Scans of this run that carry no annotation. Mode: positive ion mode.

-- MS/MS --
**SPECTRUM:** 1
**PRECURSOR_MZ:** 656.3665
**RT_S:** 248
# m/z (Th)	Abund
229.1343	1000
281.1333	407
70.0221	173
230.1382	155
282.1368	73

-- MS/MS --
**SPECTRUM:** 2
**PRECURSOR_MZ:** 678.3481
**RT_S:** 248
# m/z (Th)	Abund
678.3485	1000
565.2612	544
566.2626	157
495.2538	105
468.2042	63
422.2017	53
382.1691	52
229.1325	46
120.0469	38
496.2513	33
207.0891	27
195.0642	27
183.1252	24

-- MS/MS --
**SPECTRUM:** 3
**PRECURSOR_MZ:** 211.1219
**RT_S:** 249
# m/z (Th)	Abund
125.0745	1000
154.0445	476
211.1221	359
98.0231	315
70.0220	282
82.0123	242
138.0979	234
209.1428	233
183.1246	194
114.0561	140
153.0354	136
167.0900	126
193.0509	120
169.0479	107
123.0235	95
151.0881	93
163.1017	86
125.0390	85

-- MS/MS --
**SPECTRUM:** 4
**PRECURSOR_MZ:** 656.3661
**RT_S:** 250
# m/z (Th)	Abund
229.1342	1000
281.1327	482
70.0227	242
230.1366	167
282.1375	94
183.1247	76
86.0573	56
120.0460	55
156.0723	52

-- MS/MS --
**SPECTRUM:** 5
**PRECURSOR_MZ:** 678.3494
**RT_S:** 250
# m/z (Th)	Abund
678.3478	1000
565.2619	468
229.1362	183
566.2650	174
495.2538	129
382.1635	89
468.2092	77
207.0889	72
422.1961	68
86.0568	64
567.2679	61
129.0698	59
675.3746	52
179.0907	45
195.0622	45
120.0456	44
230.1383	43
676.3328	39

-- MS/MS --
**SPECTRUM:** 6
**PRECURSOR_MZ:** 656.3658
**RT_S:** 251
# m/z (Th)	Abund
229.1339	1000
281.1328	327
70.0228	184
230.1375	139
282.1379	101
183.1238	63
428.2099	53
120.0472	45

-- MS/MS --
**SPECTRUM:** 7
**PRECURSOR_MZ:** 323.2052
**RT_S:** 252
# m/z (Th)	Abund
138.0972	1000
297.2033	626
251.1967	273
136.0811	208
295.1855	154
82.0247	145
110.0359	129
321.1874	119
84.0410	113
323.2029	81
120.0469	67
298.2084	67
139.1013	65
195.0625	64
167.0556	59
231.0979	57
215.0533	56
215.0991	54

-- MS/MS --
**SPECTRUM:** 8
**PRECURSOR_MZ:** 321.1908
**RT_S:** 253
# m/z (Th)	Abund
321.1900	1000
138.0979	471
295.1864	206
166.0962	154
251.1943	130
297.2004	123
82.0254	113
129.0685	113
136.0827	109
120.0467	105
84.0407	100
166.1298	93
98.9375	86
110.0365	86
96.0428	85
108.0468	78
105.0348	72
147.0493	71

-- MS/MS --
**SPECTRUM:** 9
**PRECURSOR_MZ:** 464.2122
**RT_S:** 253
# m/z (Th)	Abund
187.0616	1000
464.2132	240
188.0665	181
255.1320	174
193.1113	114
351.2156	113
136.0450	109
246.1299	109
118.0315	107
439.2177	101
256.1341	83
221.1060	82
129.0690	74
110.0353	71
195.0661	63
349.1967	62
190.0621	58
462.2919	51

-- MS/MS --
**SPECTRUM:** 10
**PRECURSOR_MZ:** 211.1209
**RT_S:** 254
# m/z (Th)	Abund
121.0421	1000
163.0957	792
125.0743	636
122.0496	445
211.1201	388
138.0963	335
98.0224	294
70.0219	268
108.0312	256
209.1418	236
107.0257	227
164.1030	211
154.0463	208
114.0574	164
150.0856	155
120.0355	149
135.0609	149
149.0784	149

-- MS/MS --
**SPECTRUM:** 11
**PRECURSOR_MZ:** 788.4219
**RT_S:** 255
# m/z (Th)	Abund
788.4201	1000
717.3860	244
229.1356	122
785.3654	95
786.3068	91
321.1892	84
173.0641	82
786.4168	80
136.0441	76
195.0633	71
226.1025	69
392.2512	65
380.2067	62
86.0571	62
263.1147	61
129.0723	60
718.3920	58
457.2030	51

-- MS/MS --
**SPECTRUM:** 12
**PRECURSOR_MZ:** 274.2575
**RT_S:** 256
# m/z (Th)	Abund
274.2581	1000
256.2456	178
191.0598	143
110.0369	123
88.0362	113
117.0360	108
84.0417	83
106.0535	82
105.0322	75
179.0607	69
218.0859	69
200.1191	69
79.0163	58
259.0680	58
155.0590	57
178.0528	56
203.0614	56
144.0485	53

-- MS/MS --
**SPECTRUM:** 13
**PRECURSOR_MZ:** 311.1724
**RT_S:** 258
# m/z (Th)	Abund
209.0947	1000
153.0268	414
191.0823	166
166.1321	140
111.0089	139
210.0991	138
125.0235	113
98.9372	111
163.0830	91
129.0718	88
86.0571	84
283.1858	83
116.9514	80
149.1018	77
237.0912	76
107.0486	74
167.0349	74
210.0723	74

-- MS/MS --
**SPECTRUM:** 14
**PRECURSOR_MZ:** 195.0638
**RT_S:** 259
# m/z (Th)	Abund
138.0352	1000
110.0365	252
195.0638	247
123.0100	146
83.0202	85

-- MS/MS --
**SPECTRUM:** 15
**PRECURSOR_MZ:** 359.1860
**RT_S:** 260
# m/z (Th)	Abund
138.0973	1000
331.1885	316
285.1793	210
292.9697	157
172.0853	141
70.0206	126
274.9575	116
121.0684	115
120.0477	113
110.0351	102
332.1933	97
116.9517	80
82.0249	68
177.0767	67
229.0650	59
256.9507	59
91.0151	54
129.0682	53

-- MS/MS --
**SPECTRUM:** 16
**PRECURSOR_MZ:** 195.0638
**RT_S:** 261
# m/z (Th)	Abund
138.0352	1000
110.0361	312
195.0637	256
123.0095	178
83.0203	93
109.0041	50

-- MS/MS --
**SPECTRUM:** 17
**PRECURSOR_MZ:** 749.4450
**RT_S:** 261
# m/z (Th)	Abund
749.4441	1000
636.3573	258
637.3627	105
523.2732	68
398.2326	26
590.3537	24
638.3610	24
705.4186	22
229.1349	19
129.0706	18
437.2660	18
338.2017	17
592.3351	17
70.0230	17
746.3895	17
731.4381	16
235.1223	16
706.4148	16

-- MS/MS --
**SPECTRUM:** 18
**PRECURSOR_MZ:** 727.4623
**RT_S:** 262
# m/z (Th)	Abund
412.2362	1000
394.2250	769
483.2757	684
398.2308	619
313.1625	442
295.1508	312
413.2368	258
395.2273	189
484.2796	168
399.2358	139
157.1050	127
185.1038	110
72.0381	103
314.1641	98
245.1640	89
296.1580	87
366.2270	81
384.2398	77

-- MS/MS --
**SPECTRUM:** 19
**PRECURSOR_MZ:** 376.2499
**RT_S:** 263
# m/z (Th)	Abund
376.2495	1000
302.1721	375
292.1869	346
209.1061	261
293.1724	195
275.1595	159
218.1075	113
303.1755	85
208.1213	65
210.1089	49
125.0382	49
219.0918	40
358.2386	36
294.1747	34
276.1621	32
126.0225	31
191.0937	20
274.1756	19

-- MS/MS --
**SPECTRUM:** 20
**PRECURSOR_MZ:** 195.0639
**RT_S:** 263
# m/z (Th)	Abund
138.0351	1000
195.0634	281
110.0359	266
123.0091	146
83.0204	64
109.0037	56
139.0383	47

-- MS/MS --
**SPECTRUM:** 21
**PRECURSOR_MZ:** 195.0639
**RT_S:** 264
# m/z (Th)	Abund
138.0352	1000
195.0638	283
110.0358	249
123.0095	142
83.0203	67
109.0046	42

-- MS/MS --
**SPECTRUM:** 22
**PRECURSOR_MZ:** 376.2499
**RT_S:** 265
# m/z (Th)	Abund
376.2493	1000
302.1724	397
292.1868	328
209.1063	244
293.1723	218
275.1595	169
218.1076	106
303.1750	89
208.1221	72
294.1750	47
210.1079	46
126.0224	37
276.1622	34
219.0920	32
125.0387	32
358.2366	28
191.0948	25
274.1761	20

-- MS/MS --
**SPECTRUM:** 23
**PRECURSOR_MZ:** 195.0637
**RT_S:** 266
# m/z (Th)	Abund
138.0352	1000
110.0361	282
195.0635	279
123.0091	150
83.0201	66
109.0037	44

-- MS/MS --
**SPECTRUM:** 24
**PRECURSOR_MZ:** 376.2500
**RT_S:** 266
# m/z (Th)	Abund
376.2496	1000
302.1716	540
292.1876	424
209.1057	320
293.1747	203
275.1584	198
218.1067	133
303.1758	101
208.1230	100
125.0386	60
191.0943	56
219.0933	54
126.0225	50
276.1632	47
210.1099	45
294.1757	40
358.2372	33
210.0916	27

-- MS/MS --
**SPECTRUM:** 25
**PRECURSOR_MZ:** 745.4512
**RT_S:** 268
# m/z (Th)	Abund
745.4496	1000
545.3650	41
120.0473	31
534.3197	31
688.4301	30
337.2226	24
86.0561	24
743.4190	20
155.0517	19
387.1254	19
115.0538	17
432.2682	17
637.3651	16
340.1477	16
636.3534	16
689.4250	16
195.0637	15
438.1818	14

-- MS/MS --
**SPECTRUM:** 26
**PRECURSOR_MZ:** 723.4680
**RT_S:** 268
# m/z (Th)	Abund
325.1983	1000
438.2890	571
173.0658	458
86.0566	415
297.2027	214
439.2894	125
394.2205	116
412.2362	105
326.2032	97
313.1621	80
552.3831	54
286.1625	54
174.0665	53
298.2075	43
483.2599	42
148.9808	42
129.0698	41

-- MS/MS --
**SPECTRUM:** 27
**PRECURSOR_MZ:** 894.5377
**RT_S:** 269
# m/z (Th)	Abund
894.5372	1000
747.4634	107
437.1886	55
748.4697	24
892.5131	19
438.1889	17
327.2177	15
547.3794	14
86.0545	12
320.1455	12
369.1231	12
136.0442	11
891.4094	11

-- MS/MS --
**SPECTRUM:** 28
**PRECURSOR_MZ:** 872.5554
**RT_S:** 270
# m/z (Th)	Abund
327.2161	1000
440.3054	649
320.1485	397
328.2197	198
441.3083	191
437.1890	191
86.0572	169
553.3948	139
214.1230	88
155.0543	67
433.2363	56
299.2210	48
321.1511	46
554.4008	43
438.1891	41

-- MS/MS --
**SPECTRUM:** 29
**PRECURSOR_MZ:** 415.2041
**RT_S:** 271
# m/z (Th)	Abund
119.0518	1000
120.0547	164
107.0504	162
135.0488	152
91.0153	72
371.1995	59
259.1046	53
353.1871	46
133.0348	44

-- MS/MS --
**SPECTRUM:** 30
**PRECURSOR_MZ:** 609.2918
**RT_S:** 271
# m/z (Th)	Abund
195.0639	1000
119.0518	620
135.0487	259
196.0665	122
120.0545	73
348.2168	59
437.1889	53
107.0507	49
138.0356	46

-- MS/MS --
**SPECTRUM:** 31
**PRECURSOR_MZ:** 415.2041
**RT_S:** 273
# m/z (Th)	Abund
119.0518	1000
135.0483	128
107.0495	123
120.0537	97
315.1704	65

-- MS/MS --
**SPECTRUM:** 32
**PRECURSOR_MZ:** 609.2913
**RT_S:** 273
# m/z (Th)	Abund
195.0640	1000
119.0518	619
135.0492	241
196.0659	133
120.0547	122
437.1840	53
138.0350	48
107.0483	44

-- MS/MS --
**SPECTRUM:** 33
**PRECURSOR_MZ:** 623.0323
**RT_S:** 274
# m/z (Th)	Abund
540.0034	1000
623.0323	752
477.9848	374
558.0151	362
393.9620	278
475.9886	247
455.9818	242
413.9700	180
331.9419	168
415.9646	163
541.0052	101
351.9489	97
289.9279	88
353.9447	67
395.9593	64
457.9781	62
287.9321	61
329.9446	59

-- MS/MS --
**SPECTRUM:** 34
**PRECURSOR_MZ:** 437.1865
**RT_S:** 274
# m/z (Th)	Abund
437.1866	1000
251.1936	475
195.0641	198
249.1779	133
129.0719	118
303.1056	112
138.0972	103
279.1905	99
110.0389	98
166.0963	82
359.2079	73
120.0441	70
222.9419	70
98.9386	69
164.0782	68
316.9502	67
86.0582	66
155.0558	65

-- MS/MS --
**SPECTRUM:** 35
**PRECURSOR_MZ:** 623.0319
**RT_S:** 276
# m/z (Th)	Abund
540.0031	1000
623.0311	729
477.9848	369
558.0150	332
393.9621	262
475.9899	228
455.9816	227
413.9680	158
331.9418	136
415.9646	134
351.9506	98
541.0027	92
289.9283	82
457.9777	65
291.9229	56
353.9449	53
290.9133	52
395.9593	51

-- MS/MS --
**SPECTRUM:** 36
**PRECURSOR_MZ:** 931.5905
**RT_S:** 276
# m/z (Th)	Abund
931.5927	1000
325.1982	109
377.1735	96
438.2893	82
818.5064	78
439.2935	50
378.1759	37
155.0519	26
302.1406	24
819.5151	23
929.5662	22
928.5559	22
927.5746	22
326.2016	20
86.0561	20
298.2061	19
820.5157	17
223.0833	16

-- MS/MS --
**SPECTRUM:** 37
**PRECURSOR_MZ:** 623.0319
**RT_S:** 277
# m/z (Th)	Abund
540.0029	1000
623.0316	735
477.9845	401
558.0154	307
455.9818	234
475.9883	229
393.9611	229
413.9688	148
331.9422	137
415.9649	136
351.9495	101
289.9283	93
541.0046	91
457.9764	64
353.9450	63
329.9465	51
287.9320	51
125.9586	48

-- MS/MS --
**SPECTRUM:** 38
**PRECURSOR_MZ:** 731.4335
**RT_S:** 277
# m/z (Th)	Abund
731.4319	1000
618.3510	246
505.2624	88
619.3525	78
572.3478	30
620.3466	27
437.2725	25
195.0626	20
129.0704	18
459.2456	17
520.3062	17
324.1752	16
573.3327	16
506.2673	15
86.0572	14
407.2220	13
120.0479	13
183.1214	13

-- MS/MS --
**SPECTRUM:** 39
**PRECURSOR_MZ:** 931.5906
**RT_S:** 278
# m/z (Th)	Abund
931.5898	1000
377.1719	135
325.1999	118
438.2892	114
439.2920	59
378.1768	48
86.0578	44
326.2075	40
818.5078	37
223.0843	37
302.1356	24
819.4964	23
551.3789	21
928.5735	20
440.2932	16
155.0527	16
490.2569	16
70.0218	15

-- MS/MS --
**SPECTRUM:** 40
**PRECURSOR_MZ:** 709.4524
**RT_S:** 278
# m/z (Th)	Abund
394.2257	1000
295.1512	656
465.2662	345
395.2326	296
183.0892	175
245.1651	126
366.2305	126
466.2666	123
72.0397	109
296.1483	109
86.0567	89
185.1004	79
157.1028	69
304.9564	49
171.0862	48
195.0630	43
367.2401	43

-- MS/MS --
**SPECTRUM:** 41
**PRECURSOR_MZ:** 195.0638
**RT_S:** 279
# m/z (Th)	Abund
138.0352	1000
107.0246	693
151.0934	391
110.0358	275
195.0635	253
123.0093	176
108.0321	164
193.1456	134
135.0605	130
136.0680	94
150.0861	91
83.0202	72
178.1214	47
149.0779	46
152.0969	46
109.0400	45
109.0036	45
139.0382	43

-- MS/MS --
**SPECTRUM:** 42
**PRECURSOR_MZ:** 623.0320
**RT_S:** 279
# m/z (Th)	Abund
540.0029	1000
623.0315	738
477.9838	367
558.0149	336
475.9879	220
455.9811	216
393.9620	201
415.9651	135
413.9681	133
331.9399	107
351.9473	98
541.0045	94
457.9775	66
289.9262	54
290.9117	53
329.9461	46
373.9543	46
333.9398	45

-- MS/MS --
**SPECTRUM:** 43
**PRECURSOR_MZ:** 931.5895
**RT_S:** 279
# m/z (Th)	Abund
931.5891	1000
377.1722	334
325.1984	282
438.2905	250
439.2928	175
378.1748	133
326.2022	105
155.0524	96
86.0565	79
223.0884	58
302.1360	54
297.2050	49
551.3777	49
818.5121	48
552.3842	41
490.2632	40
280.1135	36
491.2657	28

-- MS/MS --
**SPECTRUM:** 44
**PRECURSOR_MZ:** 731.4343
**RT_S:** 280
# m/z (Th)	Abund
731.4323	1000
618.3481	309
505.2557	68
619.3453	67
572.3383	46
156.0511	42
120.0464	40
279.1576	32
437.2759	31
189.0640	30
415.2194	30
245.1132	29
211.1102	28
382.1891	28
435.2096	27
622.0200	27

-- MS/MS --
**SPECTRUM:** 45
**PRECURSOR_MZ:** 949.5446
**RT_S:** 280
# m/z (Th)	Abund
949.5444	1000
320.1447	45
403.2602	44
293.1689	39
909.5310	28
903.5441	27
377.1750	27
519.3519	27
947.5434	25
909.5798	22
120.0477	19
517.3437	19
406.2600	18
155.0520	18
86.0553	17
892.5234	17
311.2242	16

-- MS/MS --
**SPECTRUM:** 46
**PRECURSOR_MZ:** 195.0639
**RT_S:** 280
# m/z (Th)	Abund
138.0352	1000
107.0247	418
195.0636	262
110.0364	259
151.0939	209
123.0098	152
108.0316	82
193.1458	78
83.0203	71
135.0607	63
109.0047	49
150.0863	48
136.0685	42

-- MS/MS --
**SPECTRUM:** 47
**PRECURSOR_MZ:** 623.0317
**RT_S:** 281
# m/z (Th)	Abund
540.0032	1000
623.0309	717
477.9848	403
558.0154	309
393.9628	233
475.9881	226
455.9828	199
415.9654	155
413.9698	151
331.9405	136
351.9496	104
541.0061	103
289.9272	72
457.9772	68
353.9436	54
395.9577	50
287.9346	50
291.9232	48

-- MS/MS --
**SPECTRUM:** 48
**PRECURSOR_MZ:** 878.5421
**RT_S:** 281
# m/z (Th)	Abund
878.5408	1000
731.4709	116
732.4724	69
195.0637	24

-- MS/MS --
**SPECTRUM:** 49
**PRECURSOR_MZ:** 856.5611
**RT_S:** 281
# m/z (Th)	Abund
311.2181	1000
424.3088	752
320.1463	348
425.3136	181
198.1229	130
312.2215	123
86.0573	97
537.3962	97
321.1493	92
227.1542	89
433.2361	61
155.0513	56
396.3105	48
538.4047	43

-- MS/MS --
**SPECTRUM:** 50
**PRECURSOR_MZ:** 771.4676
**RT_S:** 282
# m/z (Th)	Abund
320.1467	1000
155.0525	318
339.2150	214
86.0566	188
321.1508	178
70.0225	99
340.2186	63
452.3059	53
223.0866	52
166.0588	48
433.2351	43

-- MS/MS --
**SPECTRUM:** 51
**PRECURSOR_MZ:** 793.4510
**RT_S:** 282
# m/z (Th)	Abund
793.4526	1000
646.3796	360
647.3812	121
320.1456	41
195.0607	29
648.3915	26
86.0588	24
451.2227	21
308.1422	20
568.3136	19
791.4332	19
387.1984	17
474.2843	17
589.3602	17
790.3510	16

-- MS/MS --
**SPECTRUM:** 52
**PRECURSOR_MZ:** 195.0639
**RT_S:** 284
# m/z (Th)	Abund
138.0353	1000
108.0325	431
151.0936	411
107.0247	309
110.0360	263
195.0638	259
123.0098	193
150.0858	183
135.0604	168
193.1460	158
109.0393	94
136.0673	85
83.0201	64
149.0782	57
109.0043	44
139.0374	43
152.0969	42

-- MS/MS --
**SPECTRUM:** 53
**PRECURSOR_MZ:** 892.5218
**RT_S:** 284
# m/z (Th)	Abund
892.5204	1000
745.4515	133
746.4541	37
320.1469	12
747.4593	11
477.2970	11
325.1982	9
182.0923	7
342.1327	7
438.2906	7
576.3796	6
326.2080	6
195.0632	6

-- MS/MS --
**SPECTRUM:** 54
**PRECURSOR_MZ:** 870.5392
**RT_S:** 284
# m/z (Th)	Abund
325.1992	1000
320.1474	867
438.2888	760
439.2916	237
86.0570	220
321.1497	196
326.2035	167
155.0523	143
551.3774	143
297.2022	140
433.2367	68
552.3809	57
410.2943	49
440.2966	45
327.2076	40

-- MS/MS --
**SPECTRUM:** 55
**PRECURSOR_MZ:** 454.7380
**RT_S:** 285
# m/z (Th)	Abund
381.1982	1000
120.0467	661
381.7014	655
352.6862	609
454.7353	252
358.1935	203
382.2029	188
353.1897	183
353.6922	136
332.1773	132
330.1851	102
329.6840	84
86.0584	77
383.2011	66
121.0508	65
349.1705	60
332.6803	58
431.7321	56

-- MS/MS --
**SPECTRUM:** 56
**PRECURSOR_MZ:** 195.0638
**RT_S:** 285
# m/z (Th)	Abund
138.0353	1000
110.0359	291
195.0634	244
108.0326	232
151.0934	195
123.0100	167
150.0862	120
107.0252	114
135.0603	91
83.0203	77
193.1456	74
109.0043	60
136.0679	43
109.0397	40

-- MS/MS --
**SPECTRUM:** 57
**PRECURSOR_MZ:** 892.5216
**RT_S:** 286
# m/z (Th)	Abund
892.5215	1000
745.4496	146
746.4533	46
747.4591	12
320.1505	11
438.2871	9

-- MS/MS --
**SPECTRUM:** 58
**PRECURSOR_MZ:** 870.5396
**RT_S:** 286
# m/z (Th)	Abund
325.1996	1000
320.1470	872
438.2896	760
86.0569	228
439.2929	211
326.2022	179
321.1497	159
155.0525	155
551.3773	115
297.2037	112
433.2361	88

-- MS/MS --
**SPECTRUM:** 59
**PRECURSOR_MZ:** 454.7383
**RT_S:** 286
# m/z (Th)	Abund
381.1999	1000
120.0466	670
352.6869	650
381.7010	491
353.1903	386
382.2020	267
454.7377	168
358.1938	135
332.1795	121
160.0484	116
329.6825	90
290.1559	81
332.6776	76
265.2055	74
121.0494	71
222.9467	67
371.1527	66
405.1564	61

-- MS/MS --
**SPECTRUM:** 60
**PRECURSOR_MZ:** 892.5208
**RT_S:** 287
# m/z (Th)	Abund
892.5197	1000
745.4520	133
746.4536	52
747.4691	15
320.1475	14
545.3811	9
699.4409	9
439.2899	9
86.0565	9
573.3566	8
455.2147	8
568.3107	7
465.3386	7
432.2747	7
182.0942	7
681.3862	6
421.2349	6
433.2320	6

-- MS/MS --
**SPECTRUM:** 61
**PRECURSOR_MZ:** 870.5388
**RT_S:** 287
# m/z (Th)	Abund
325.1995	1000
320.1477	917
438.2890	843
86.0572	298
321.1494	182
439.2939	177
155.0542	159
326.2053	136
297.2034	132
551.3805	110
433.2375	86
410.2925	50
440.2920	49

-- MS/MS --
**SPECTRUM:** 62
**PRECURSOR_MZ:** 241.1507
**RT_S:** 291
# m/z (Th)	Abund
98.9383	1000
116.9519	294
121.0424	260
241.1498	243
198.0902	202
134.9653	168
199.1000	115
150.0851	78
152.9813	70
197.0822	68
183.0686	63
99.9434	61
170.0709	54
120.0448	52
154.0452	48
122.0485	40

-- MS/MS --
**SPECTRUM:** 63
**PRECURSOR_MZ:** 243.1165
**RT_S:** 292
# m/z (Th)	Abund
98.9384	1000
116.9514	344
241.1521	247
121.0419	188
198.0910	152
120.0456	142
134.9653	138
152.9794	108
154.0435	100
199.0986	82
197.0855	77
183.0672	70
124.0522	62
102.9330	60
170.0690	49
98.0220	46
150.0867	46
135.0627	40

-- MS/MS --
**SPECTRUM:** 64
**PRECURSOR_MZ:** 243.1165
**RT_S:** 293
# m/z (Th)	Abund
98.9384	1000
116.9527	354
134.9650	238
199.0995	221
121.0410	219
241.1525	214
198.0920	199
120.0466	105
154.0447	82
197.0838	81
152.9780	80
226.1227	75
150.0852	69
157.9855	60
98.0234	47
183.0647	43
108.0346	43
172.0867	41

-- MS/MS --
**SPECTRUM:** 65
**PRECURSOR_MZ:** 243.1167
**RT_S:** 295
# m/z (Th)	Abund
98.9384	1000
116.9520	604
134.9646	241
120.0462	162
241.1523	150
198.0910	104
199.0989	96
121.0429	86
98.0226	83
102.9324	75
124.0543	64
152.9805	64
176.9802	56
157.9836	54
150.0881	52
139.9717	50
154.0463	44
148.0601	43

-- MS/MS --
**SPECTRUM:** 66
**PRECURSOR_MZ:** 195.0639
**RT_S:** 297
# m/z (Th)	Abund
138.0354	1000
110.0362	278
195.0635	245
123.0094	179
83.0204	80
109.0044	44
139.0378	40

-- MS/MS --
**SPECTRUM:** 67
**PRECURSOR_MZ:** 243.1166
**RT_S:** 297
# m/z (Th)	Abund
98.9381	1000
116.9524	432
134.9667	294
199.0989	153
120.0471	131
198.0922	101
241.1497	98
154.0451	91
121.0421	89
197.0859	79
98.0230	73
152.9783	72
150.0907	66
124.0540	65
172.0874	42
157.9825	40

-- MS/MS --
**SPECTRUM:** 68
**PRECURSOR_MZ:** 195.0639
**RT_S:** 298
# m/z (Th)	Abund
138.0352	1000
110.0360	269
195.0636	242
123.0099	177
83.0209	83
139.0381	51
109.0043	49

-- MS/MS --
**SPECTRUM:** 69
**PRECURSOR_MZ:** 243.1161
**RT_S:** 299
# m/z (Th)	Abund
98.9379	1000
116.9514	318
134.9654	140
120.0469	124
241.1503	104
124.0534	94
154.0438	50
70.0236	49

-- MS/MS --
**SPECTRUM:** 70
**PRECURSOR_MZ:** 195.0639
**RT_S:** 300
# m/z (Th)	Abund
138.0355	1000
110.0362	288
195.0639	243
123.0093	139
83.0201	72
109.0043	53
139.0368	45

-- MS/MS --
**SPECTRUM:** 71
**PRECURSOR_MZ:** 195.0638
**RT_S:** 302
# m/z (Th)	Abund
138.0352	1000
110.0359	264
195.0639	238
123.0093	177
83.0204	101
109.0039	56

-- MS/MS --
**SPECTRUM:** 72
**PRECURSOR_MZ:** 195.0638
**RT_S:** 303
# m/z (Th)	Abund
138.0351	1000
110.0363	287
195.0637	251
123.0097	183
83.0207	70
109.0044	57
139.0371	41

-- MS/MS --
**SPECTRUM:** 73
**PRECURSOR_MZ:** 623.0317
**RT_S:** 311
# m/z (Th)	Abund
540.0033	1000
623.0320	734
477.9841	406
558.0150	347
393.9617	292
475.9900	252
455.9811	237
413.9695	180
331.9417	151
415.9652	151
351.9496	110
541.0064	99
289.9284	87
457.9762	73
373.9551	69
287.9326	57
353.9454	56
269.9193	53

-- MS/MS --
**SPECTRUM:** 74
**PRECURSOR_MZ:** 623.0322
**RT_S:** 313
# m/z (Th)	Abund
540.0036	1000
623.0320	693
477.9838	412
558.0153	342
475.9884	269
393.9625	254
455.9819	217
413.9692	172
331.9423	150
415.9657	135
351.9488	110
541.0059	93
457.9782	77
289.9281	76
125.9594	60
269.9198	59
287.9328	57
333.9367	55

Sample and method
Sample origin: Paenibacillus
Instrument: impact HD
Time: 96 h
Treatment: coffee extract
Material: bacterial culture extract
Medium: Nutrient Broth
Dataset: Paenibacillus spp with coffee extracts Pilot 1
